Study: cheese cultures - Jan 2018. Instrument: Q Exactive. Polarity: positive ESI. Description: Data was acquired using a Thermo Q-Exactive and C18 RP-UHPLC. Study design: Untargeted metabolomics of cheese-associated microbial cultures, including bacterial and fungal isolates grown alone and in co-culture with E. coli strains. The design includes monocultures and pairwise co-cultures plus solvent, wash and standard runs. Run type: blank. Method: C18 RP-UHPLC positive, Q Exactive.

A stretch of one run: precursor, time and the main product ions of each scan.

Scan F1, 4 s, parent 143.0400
mass_to_charge <- c(120.024, 88.023, 79.018, 70.013, 56.965)
intensity <- c(6.36, 37.70, 100.00, 23.39, 8.93)

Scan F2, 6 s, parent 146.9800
mass_to_charge <- c(146.980, 142.025, 128.950, 124.015, 123.964, 123.023, 122.019, 105.954, 97.008, 92.018, 83.013, 64.955, 64.928)
intensity <- c(14.55, 7.09, 7.15, 56.10, 100.00, 9.14, 16.47, 11.42, 4.70, 9.55, 13.37, 5.94, 20.01)

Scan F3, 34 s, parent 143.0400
mass_to_charge <- c(120.023, 88.023, 79.018, 70.013, 56.965)
intensity <- c(7.28, 34.57, 100.00, 24.88, 9.09)

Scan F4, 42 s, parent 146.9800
mass_to_charge <- c(146.981, 142.026, 128.951, 124.015, 123.964, 123.023, 122.019, 120.024, 105.954, 104.908, 102.989, 97.008, 92.018, 83.013, 64.955, 64.928)
intensity <- c(12.48, 7.35, 13.28, 64.94, 100.00, 15.14, 22.62, 5.72, 7.80, 4.21, 4.24, 16.16, 5.01, 6.24, 7.29, 12.02)

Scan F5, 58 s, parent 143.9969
mass_to_charge <- c(122.019, 121.966, 120.981, 120.024, 102.970, 102.013, 97.008, 88.023, 84.960, 79.018, 78.997, 56.965)
intensity <- c(46.73, 7.88, 8.29, 41.28, 19.84, 3.36, 11.82, 6.20, 100.00, 10.87, 3.11, 3.09)

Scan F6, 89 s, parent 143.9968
mass_to_charge <- c(122.019, 121.966, 120.981, 120.024, 102.970, 97.008, 84.960, 79.018)
intensity <- c(33.89, 3.68, 7.32, 20.92, 21.12, 6.30, 100.00, 4.29)

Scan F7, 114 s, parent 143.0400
mass_to_charge <- c(120.981, 120.024, 102.970, 102.013, 97.008, 88.023, 84.960, 79.018, 70.013, 56.965)
intensity <- c(8.26, 81.35, 21.48, 6.65, 15.06, 42.29, 100.00, 74.61, 11.40, 8.23)

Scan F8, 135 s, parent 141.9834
mass_to_charge <- c(120.024, 88.023, 79.018, 70.013, 56.965)
intensity <- c(3.08, 48.44, 100.00, 18.63, 7.73)

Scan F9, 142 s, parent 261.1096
mass_to_charge <- c(261.109, 237.908, 90.977, 74.915)
intensity <- c(100.00, 3.76, 24.37, 2.48)

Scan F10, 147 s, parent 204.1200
mass_to_charge <- c(187.098, 163.098, 154.990, 131.974, 122.072, 121.957, 113.964, 112.967, 72.937)
intensity <- c(6.50, 6.69, 18.63, 51.90, 4.03, 4.29, 100.00, 4.49, 7.14)

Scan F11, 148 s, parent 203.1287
mass_to_charge <- c(191.143, 163.098, 154.990, 149.024, 131.974, 113.964, 72.937)
intensity <- c(3.05, 6.04, 17.91, 5.01, 48.32, 100.00, 7.09)

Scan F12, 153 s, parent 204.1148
mass_to_charge <- c(204.112, 187.098, 163.098, 154.990, 149.023, 131.974, 122.071, 121.957, 113.964, 112.966, 72.937)
intensity <- c(6.28, 4.16, 5.09, 19.59, 3.61, 48.10, 3.82, 3.45, 100.00, 5.90, 5.86)

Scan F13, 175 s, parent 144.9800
mass_to_charge <- c(144.982, 121.966, 103.955, 62.929)
intensity <- c(14.69, 100.00, 11.05, 17.40)

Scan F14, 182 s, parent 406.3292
mass_to_charge <- c(406.329, 361.327, 360.324)
intensity <- c(100.00, 11.00, 93.36)

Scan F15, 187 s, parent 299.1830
mass_to_charge <- c(299.183, 283.206, 253.177, 162.998, 162.096, 90.977, 77.941)
intensity <- c(100.00, 4.03, 7.26, 5.39, 3.07, 22.33, 2.77)

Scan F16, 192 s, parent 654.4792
mass_to_charge <- c(654.480, 486.290, 442.306, 422.239, 253.244, 252.187, 111.092, 100.944, 90.977, 85.001)
intensity <- c(100.00, 53.86, 7.56, 7.28, 6.67, 8.31, 5.86, 6.47, 5.47, 5.91)

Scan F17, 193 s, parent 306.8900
mass_to_charge <- c(170.030, 167.994, 158.965, 90.977)
intensity <- c(11.54, 15.23, 3.55, 100.00)

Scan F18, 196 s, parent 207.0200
mass_to_charge <- c(184.001, 166.097, 165.991, 165.113, 156.991, 148.087, 133.975, 124.087, 116.972, 115.964, 84.960)
intensity <- c(12.43, 4.39, 6.46, 12.06, 12.92, 5.62, 34.52, 4.17, 3.59, 100.00, 6.59)

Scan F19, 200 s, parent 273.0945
mass_to_charge <- c(273.094, 254.247, 164.960, 142.861, 84.895, 57.014, 51.026)
intensity <- c(100.00, 7.78, 4.96, 6.13, 5.15, 4.63, 4.23)

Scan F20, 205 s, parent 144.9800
mass_to_charge <- c(144.982, 121.966, 103.955, 62.929)
intensity <- c(14.12, 100.00, 11.80, 16.72)

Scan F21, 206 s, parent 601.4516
mass_to_charge <- c(601.449, 433.267, 371.916, 195.879)
intensity <- c(100.00, 71.73, 6.87, 6.05)

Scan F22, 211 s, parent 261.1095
mass_to_charge <- c(261.109, 198.147, 90.977)
intensity <- c(100.00, 21.62, 38.76)

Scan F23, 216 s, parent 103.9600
mass_to_charge <- c(80.063, 75.100, 60.064, 59.061)
intensity <- c(18.65, 30.70, 19.64, 100.00)

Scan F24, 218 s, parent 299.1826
mass_to_charge <- c(299.183, 292.014, 253.176, 162.998, 90.977)
intensity <- c(100.00, 2.28, 4.69, 9.06, 5.33)

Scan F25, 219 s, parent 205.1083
mass_to_charge <- c(184.001, 166.097, 165.991, 165.113, 156.991, 148.087, 143.997, 133.975, 125.986, 116.973, 115.964, 84.960)
intensity <- c(12.28, 3.82, 6.73, 8.48, 12.06, 3.00, 6.34, 35.74, 3.21, 3.11, 100.00, 16.47)

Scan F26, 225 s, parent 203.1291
mass_to_charge <- c(203.131, 187.098, 186.102, 163.098, 162.102, 162.065, 153.048, 122.072, 121.076, 109.076, 108.899)
intensity <- c(100.00, 10.81, 19.37, 10.82, 28.49, 7.03, 4.55, 5.38, 12.05, 6.10, 5.02)

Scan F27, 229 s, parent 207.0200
mass_to_charge <- c(184.001, 165.991, 165.113, 156.991, 148.087, 143.997, 133.975, 116.972, 115.964, 84.960)
intensity <- c(13.45, 8.18, 9.20, 10.85, 3.12, 4.03, 34.74, 3.77, 100.00, 9.19)

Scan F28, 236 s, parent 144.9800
mass_to_charge <- c(144.982, 121.966, 103.956, 62.929)
intensity <- c(13.73, 100.00, 12.15, 16.72)

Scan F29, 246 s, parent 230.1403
mass_to_charge <- c(230.142, 189.114, 188.979, 188.119, 183.972, 165.962, 148.087, 137.968, 136.960, 121.973, 120.965, 119.957, 118.950, 115.994, 97.991, 58.065)
intensity <- c(100.00, 7.65, 7.06, 5.34, 4.12, 33.52, 14.10, 5.51, 15.30, 6.52, 12.93, 12.54, 20.37, 3.26, 3.41, 4.88)

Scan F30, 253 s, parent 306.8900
mass_to_charge <- c(298.212, 170.030, 167.994, 97.101, 90.977, 83.086, 72.969, 66.917, 62.982)
intensity <- c(4.12, 25.56, 28.03, 5.47, 100.00, 4.01, 3.45, 3.13, 3.64)
